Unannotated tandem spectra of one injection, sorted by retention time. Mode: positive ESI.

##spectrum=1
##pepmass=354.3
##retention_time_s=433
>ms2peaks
354.5, 8
354.4, 17
354.3, 100
354.2, 11
354.2, 8
352.5, 8
338.3, 9
332.3, 11
332.3, 9
331.3, 28
317.0, 10
313.3, 9
230.0, 8
228.1, 11
213.2, 10
151.1, 11
143.1, 8
103.1, 8

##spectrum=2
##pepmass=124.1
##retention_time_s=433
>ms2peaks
124.1, 100
124.0, 11
117.0, 13
106.0, 14

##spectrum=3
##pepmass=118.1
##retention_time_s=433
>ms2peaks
118.1, 100

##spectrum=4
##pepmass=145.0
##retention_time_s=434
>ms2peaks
145.1, 2
145.0, 100
132.3, 2
132.0, 35
124.0, 1
122.0, 57
104.0, 17

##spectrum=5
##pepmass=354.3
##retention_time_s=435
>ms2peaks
354.3, 100
343.9, 5
336.3, 7
332.3, 20
331.3, 42
314.3, 7
313.3, 19
311.3, 5
296.0, 5
295.3, 9
261.2, 5
228.1, 6
216.9, 6
170.1, 6
154.1, 5
141.1, 5
139.1, 5
130.1, 5

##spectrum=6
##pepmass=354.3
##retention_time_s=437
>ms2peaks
354.4, 8
354.3, 100
354.2, 26
351.3, 8
349.3, 11
331.3, 61
331.2, 14
313.3, 32
313.2, 8
289.3, 8
230.1, 8
229.1, 8
157.1, 11
144.1, 9
129.1, 12
118.0, 8
99.1, 11
99.0, 10

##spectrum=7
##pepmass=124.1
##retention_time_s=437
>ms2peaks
124.1, 100
124.0, 15
124.0, 19

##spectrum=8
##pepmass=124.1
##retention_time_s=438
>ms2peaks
124.1, 24
124.1, 100
124.0, 10
123.9, 19
116.0, 12

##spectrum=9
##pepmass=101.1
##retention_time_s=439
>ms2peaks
101.1, 100
81.5, 24

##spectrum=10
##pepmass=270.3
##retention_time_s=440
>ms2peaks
270.6, 6
270.3, 100
270.2, 19
183.0, 11
178.2, 16
158.2, 49
139.1, 22

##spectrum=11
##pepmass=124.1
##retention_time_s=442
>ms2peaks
124.1, 100
124.0, 7
102.0, 11
100.0, 10
94.5, 2

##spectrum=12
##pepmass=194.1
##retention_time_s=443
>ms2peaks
194.1, 100
136.1, 21
135.1, 21
135.0, 21
128.0, 21
92.0, 19

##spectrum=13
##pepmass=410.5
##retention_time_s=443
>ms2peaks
410.6, 6
410.5, 100
397.2, 24
395.4, 33
391.4, 31
388.2, 36
361.8, 24
314.8, 5
310.2, 37
298.3, 25
297.8, 5
243.3, 26
225.9, 38
144.8, 9
97.6, 16
81.0, 27

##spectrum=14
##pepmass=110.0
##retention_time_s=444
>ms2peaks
110.1, 36
110.0, 30
99.5, 31
99.5, 31
98.6, 10
98.5, 76
96.0, 25
89.5, 100
88.5, 33
84.0, 30
83.0, 32
82.9, 26
81.5, 9
77.5, 22

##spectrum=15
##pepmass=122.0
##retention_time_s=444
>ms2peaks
122.1, 50
122.0, 100
118.0, 16
114.0, 26
107.8, 5
104.0, 50

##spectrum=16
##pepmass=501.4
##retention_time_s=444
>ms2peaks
501.4, 100
483.4, 9
480.4, 2
457.4, 9
430.2, 10
373.1, 7
277.1, 6
260.8, 11
237.5, 2
191.1, 9

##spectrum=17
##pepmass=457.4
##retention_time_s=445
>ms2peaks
457.4, 14
457.3, 100
457.3, 38
415.3, 11
393.1, 7
375.7, 10
279.0, 12
125.1, 11

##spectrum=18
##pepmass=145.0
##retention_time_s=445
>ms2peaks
145.0, 100
133.0, 2
132.0, 26
124.0, 2
123.0, 2
122.0, 50
104.0, 19

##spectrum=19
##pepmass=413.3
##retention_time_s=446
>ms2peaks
413.4, 15
413.3, 100
411.5, 29
411.2, 13
396.4, 14
377.9, 9
376.2, 14
353.3, 31
321.0, 14
311.3, 10
311.3, 12
249.0, 16
230.1, 19
228.1, 15

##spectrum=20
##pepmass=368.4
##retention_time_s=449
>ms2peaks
368.4, 100
323.0, 13
308.8, 6
307.2, 6
302.9, 9
240.9, 14
239.1, 10
228.1, 11
199.0, 9
184.0, 9

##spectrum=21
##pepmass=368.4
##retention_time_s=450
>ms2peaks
368.4, 100
368.4, 12
368.4, 8
354.3, 8
352.2, 4
324.3, 8
317.0, 3
310.0, 2
291.2, 12
279.1, 11
228.5, 3
228.1, 12
196.9, 9
92.7, 3

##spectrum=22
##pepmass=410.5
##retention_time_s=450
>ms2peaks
410.6, 4
410.5, 100
410.4, 18
393.3, 16
371.3, 9
228.1, 6
171.1, 14
101.3, 5

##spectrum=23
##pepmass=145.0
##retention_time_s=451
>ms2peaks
145.0, 100
133.0, 2
132.0, 37
122.0, 76
104.0, 14

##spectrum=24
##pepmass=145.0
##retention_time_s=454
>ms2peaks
145.0, 2
145.0, 100
134.0, 2
133.0, 3
132.0, 43
126.0, 1
124.0, 4
122.0, 56
105.9, 1
104.0, 2
104.0, 22
95.7, 1

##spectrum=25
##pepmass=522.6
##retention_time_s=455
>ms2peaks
522.6, 100
487.2, 3
482.9, 5
461.0, 1
370.3, 1
354.0, 2
298.4, 4
298.3, 4
297.1, 2
270.3, 11
233.5, 2
97.9, 1

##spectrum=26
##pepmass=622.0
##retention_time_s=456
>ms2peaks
622.0, 100
618.8, 4
558.0, 8
540.0, 6
478.0, 12
476.0, 5
330.0, 5
311.9, 4
311.0, 5
290.0, 4
287.9, 4
286.0, 4
267.9, 4
245.9, 4
243.1, 4
229.9, 4
226.9, 5
175.1, 8

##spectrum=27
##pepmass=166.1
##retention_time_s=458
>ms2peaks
166.1, 100
166.1, 35
144.0, 27
125.5, 7
124.1, 72

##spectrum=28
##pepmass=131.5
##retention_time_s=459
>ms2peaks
122.0, 100
117.0, 10
116.0, 10
111.0, 9
104.0, 9
104.0, 12
100.7, 3
99.5, 18

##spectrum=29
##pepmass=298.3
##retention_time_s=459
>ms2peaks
298.3, 10
298.3, 63
296.3, 8
275.3, 21
258.2, 34
257.7, 5
257.2, 100
240.3, 19
239.2, 87
239.2, 14
221.2, 15
201.2, 18
197.1, 10
154.7, 3
145.1, 12
125.1, 13
109.1, 33
83.1, 12

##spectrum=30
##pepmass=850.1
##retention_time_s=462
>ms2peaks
850.0, 52
809.0, 23
808.0, 100
765.4, 27
676.9, 23
676.0, 19
656.0, 20
638.6, 21
636.6, 21
536.4, 24
523.9, 21
521.0, 35
505.8, 22
497.8, 22
326.8, 18
247.0, 41
237.0, 23
229.1, 24

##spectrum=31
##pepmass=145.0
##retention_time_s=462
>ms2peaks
145.2, 1
145.0, 100
133.0, 2
132.0, 35
122.0, 1
122.0, 40
109.9, 2
106.0, 1
104.0, 13
90.9, 1

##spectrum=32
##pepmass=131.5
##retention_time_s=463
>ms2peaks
123.8, 5
122.5, 4
122.0, 6
122.0, 100
121.8, 11
117.9, 23
113.1, 23
113.0, 19
112.0, 14
108.5, 20
104.0, 37
101.2, 4
99.5, 25
90.5, 40

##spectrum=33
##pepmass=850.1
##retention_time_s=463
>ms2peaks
850.0, 37
833.5, 20
810.1, 14
809.0, 32
808.0, 100
808.0, 85
801.9, 14
735.9, 23
727.7, 15
676.0, 17
675.6, 15
515.7, 16
501.0, 11
391.9, 11
364.7, 16
361.2, 19
247.0, 19
228.1, 23

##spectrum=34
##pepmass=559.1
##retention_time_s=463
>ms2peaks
559.4, 14
559.1, 100
559.0, 10
523.0, 7
521.4, 6
499.7, 5
373.1, 14
372.1, 12
357.1, 5
301.1, 15
298.1, 7
269.0, 5
268.1, 5
267.0, 6
237.9, 6
223.1, 8
220.9, 6
192.0, 6

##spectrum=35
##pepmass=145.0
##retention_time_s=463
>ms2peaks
145.0, 100
132.0, 36
122.0, 79
104.0, 15

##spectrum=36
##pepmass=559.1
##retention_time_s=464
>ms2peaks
559.4, 4
559.1, 100
559.1, 3
375.1, 4
374.1, 7
373.1, 9
357.1, 3
337.9, 3
310.0, 4
300.1, 3
299.1, 4
288.0, 3
283.1, 3
254.8, 3
224.1, 3
223.1, 8
115.1, 3
82.9, 3

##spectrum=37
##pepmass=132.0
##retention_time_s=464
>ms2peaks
132.0, 46
122.0, 100
113.0, 21
112.0, 19
100.0, 24
99.5, 21
90.9, 17

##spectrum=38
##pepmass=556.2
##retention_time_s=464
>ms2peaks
553.7, 35
553.6, 28
552.6, 45
373.1, 20
372.1, 64
371.1, 100
357.1, 26
356.1, 16
355.1, 81
341.0, 18
299.1, 30
297.1, 38
281.0, 23
267.0, 29
256.8, 19
225.0, 31
224.1, 40
223.1, 53

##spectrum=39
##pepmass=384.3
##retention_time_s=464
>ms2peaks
384.3, 57
384.3, 8
382.3, 9
366.7, 9
341.4, 15
340.8, 18
340.4, 5
339.3, 32
338.3, 100
326.7, 15
326.1, 3
324.9, 5
323.0, 8
197.2, 14
140.1, 15
81.0, 18

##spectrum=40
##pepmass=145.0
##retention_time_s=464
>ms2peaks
145.0, 1
145.0, 100
134.0, 1
133.0, 2
132.0, 2
132.0, 25
122.0, 2
122.0, 48
104.0, 14

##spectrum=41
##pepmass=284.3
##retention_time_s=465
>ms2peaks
284.3, 100
284.2, 3
282.3, 3
282.2, 7
267.2, 7
266.3, 7
244.9, 6
228.1, 6
167.3, 2
135.1, 9
109.1, 10
97.1, 9
85.1, 7

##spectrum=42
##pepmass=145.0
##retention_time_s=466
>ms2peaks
145.0, 4
145.0, 100
132.0, 55
124.0, 4
123.0, 3
122.0, 51
105.0, 1
104.0, 11

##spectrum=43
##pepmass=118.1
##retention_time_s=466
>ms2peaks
118.1, 100
99.0, 10

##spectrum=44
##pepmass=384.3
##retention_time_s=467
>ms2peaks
384.3, 100
384.3, 26
341.2, 17
338.3, 50
311.3, 34
254.1, 21
163.2, 25
157.1, 19

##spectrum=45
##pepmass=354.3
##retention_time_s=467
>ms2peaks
354.3, 100
336.3, 7
332.3, 18
331.3, 24
314.3, 6
313.3, 6
295.3, 7
148.1, 4
132.1, 7
131.1, 6
121.1, 4
115.1, 4
113.1, 4
113.1, 7
103.1, 4
101.0, 7
99.1, 8
97.1, 4

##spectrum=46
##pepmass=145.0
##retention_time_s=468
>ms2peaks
145.0, 100
132.0, 25
123.0, 1
122.0, 51
121.0, 1
104.0, 19

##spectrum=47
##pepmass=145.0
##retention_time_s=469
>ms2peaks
145.1, 1
145.0, 2
145.0, 100
133.0, 1
132.0, 3
132.0, 33
124.0, 2
124.0, 1
122.0, 46
121.8, 2
104.0, 14

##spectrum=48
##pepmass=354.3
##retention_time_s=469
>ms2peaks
354.3, 100
336.3, 7
332.3, 13
331.3, 59
331.3, 3
314.3, 4
313.3, 21
296.3, 4
295.3, 8
206.2, 3
172.1, 4
162.9, 4
127.1, 3
121.1, 4
117.1, 10
113.1, 7
99.1, 14
95.0, 5

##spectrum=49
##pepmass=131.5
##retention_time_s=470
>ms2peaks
131.9, 20
125.0, 27
122.0, 100
108.5, 22
104.0, 30
86.1, 21

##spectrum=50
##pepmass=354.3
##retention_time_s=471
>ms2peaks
354.3, 100
354.2, 7
332.3, 6
332.3, 5
332.2, 5
331.3, 37
314.3, 6
313.3, 8
313.3, 4
147.1, 4
131.1, 5
130.1, 4
129.1, 5
121.1, 4
117.1, 7
113.1, 14
99.1, 8
89.0, 4

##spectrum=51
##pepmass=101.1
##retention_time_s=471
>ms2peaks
101.1, 13
101.1, 100

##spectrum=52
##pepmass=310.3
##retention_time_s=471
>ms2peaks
310.4, 24
310.3, 100
310.3, 15
310.1, 16
294.3, 16
293.3, 33
290.9, 23
277.3, 16
275.3, 23
271.1, 24
268.3, 15
254.9, 18
250.0, 18
238.9, 5
214.9, 20
180.9, 17
125.1, 7
111.1, 33

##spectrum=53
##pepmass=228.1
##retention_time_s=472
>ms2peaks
228.2, 44
228.1, 100
201.1, 37
201.0, 26
183.0, 28
182.8, 9
182.0, 32
123.7, 6

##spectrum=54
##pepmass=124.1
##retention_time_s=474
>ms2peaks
124.2, 4
124.1, 6
124.1, 100
124.0, 42
105.9, 6
93.2, 2

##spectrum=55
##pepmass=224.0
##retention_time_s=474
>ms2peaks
208.0, 22
201.0, 100
183.0, 50
180.0, 22
157.0, 26
139.1, 22
139.0, 18
112.1, 37

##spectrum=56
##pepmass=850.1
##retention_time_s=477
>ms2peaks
850.0, 24
845.6, 19
810.0, 18
809.0, 28
808.0, 100
805.4, 17
699.8, 15
614.3, 14
575.2, 15
542.8, 24
448.1, 14
443.0, 16
439.1, 18
385.2, 14
325.1, 19
264.9, 22
245.9, 19
235.0, 22

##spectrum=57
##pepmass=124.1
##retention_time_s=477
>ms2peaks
124.1, 100
124.0, 15
113.0, 4
106.0, 2
97.1, 2
80.2, 4

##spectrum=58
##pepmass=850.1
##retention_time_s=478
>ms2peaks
850.1, 13
850.0, 26
828.6, 12
808.1, 19
808.0, 100
768.5, 21
590.7, 14
583.9, 24
564.0, 11
402.8, 11
362.7, 12
360.0, 26
344.9, 12
308.8, 18
248.9, 19
237.0, 15
228.1, 31
223.0, 21

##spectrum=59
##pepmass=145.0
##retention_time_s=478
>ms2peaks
145.0, 1
145.0, 100
133.0, 2
132.0, 1
132.0, 37
124.0, 2
122.0, 59
104.0, 13

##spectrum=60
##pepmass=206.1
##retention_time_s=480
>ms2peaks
206.1, 100
188.1, 11
170.1, 7
163.9, 3
136.0, 1
103.1, 5
102.1, 8
95.1, 8

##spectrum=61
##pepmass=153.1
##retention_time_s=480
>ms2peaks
153.1, 100

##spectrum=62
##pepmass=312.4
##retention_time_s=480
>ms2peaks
312.4, 100
268.3, 10
255.2, 7
218.8, 10
138.9, 8
115.1, 24

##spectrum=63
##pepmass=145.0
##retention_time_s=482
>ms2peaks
145.1, 1
145.0, 3
145.0, 100
133.0, 3
132.0, 26
124.0, 1
123.0, 3
122.2, 1
122.0, 2
122.0, 49
118.0, 1
106.0, 1
104.0, 16

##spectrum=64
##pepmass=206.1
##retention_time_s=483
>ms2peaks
206.2, 9
206.1, 100
206.1, 7
193.5, 1
188.6, 3
188.1, 5
167.0, 8
166.1, 12
163.0, 4
98.1, 7
76.1, 10

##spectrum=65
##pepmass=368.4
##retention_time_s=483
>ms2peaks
368.4, 100
368.3, 2
366.2, 4
362.8, 3
351.3, 1
351.0, 1
349.8, 4
331.2, 4
309.8, 2
275.5, 4
233.0, 3
228.1, 3

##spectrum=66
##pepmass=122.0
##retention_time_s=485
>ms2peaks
122.0, 100
104.0, 16
103.9, 17

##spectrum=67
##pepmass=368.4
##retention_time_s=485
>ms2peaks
368.4, 100
368.4, 13
342.1, 4
310.3, 8
298.9, 6
286.5, 1
254.2, 2
249.9, 4
228.1, 13
196.8, 8

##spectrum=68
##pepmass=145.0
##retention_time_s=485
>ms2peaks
145.0, 100
133.0, 2
132.0, 36
124.0, 1
122.0, 53
106.0, 1
104.0, 14

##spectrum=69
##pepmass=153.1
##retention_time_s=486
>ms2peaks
153.2, 29
153.1, 100
153.1, 33
153.1, 47
108.1, 44

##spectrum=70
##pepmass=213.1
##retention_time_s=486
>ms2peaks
213.1, 100
190.9, 21
187.1, 44
145.1, 20
131.1, 27
106.7, 4

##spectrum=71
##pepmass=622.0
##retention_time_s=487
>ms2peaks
622.0, 100
582.8, 3
558.0, 11
540.0, 5
478.0, 7
457.0, 3
456.0, 5
415.9, 3
394.0, 3
350.0, 4
332.9, 4
332.0, 3
308.9, 3
274.9, 4
269.9, 4
269.0, 3
229.9, 4
193.1, 3

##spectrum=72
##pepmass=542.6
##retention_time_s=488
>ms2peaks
542.6, 100
539.4, 15
501.7, 16
500.2, 11
499.4, 11
493.4, 15
473.1, 17
469.3, 24
457.7, 19
455.7, 8
412.1, 14
321.9, 12
298.3, 19
298.2, 32
288.3, 28
249.1, 9

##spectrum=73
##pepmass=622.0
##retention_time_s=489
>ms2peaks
622.0, 100
558.0, 6
540.0, 17
538.0, 6
523.6, 6
478.0, 6
447.4, 6
394.0, 11
374.0, 6
372.0, 5
353.0, 6
352.0, 6
315.2, 7
294.9, 6
289.9, 7
274.9, 5
229.0, 6
212.8, 5

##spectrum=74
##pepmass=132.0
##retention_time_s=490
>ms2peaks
132.0, 11
132.0, 14
122.0, 100
104.0, 25
79.9, 5

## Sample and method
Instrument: maXis
Study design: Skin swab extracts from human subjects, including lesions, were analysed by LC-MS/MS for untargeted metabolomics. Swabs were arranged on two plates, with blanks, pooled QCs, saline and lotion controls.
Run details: run type: blank
Dataset: skin swabs
Keywords: skin swabs, lesions
Accession: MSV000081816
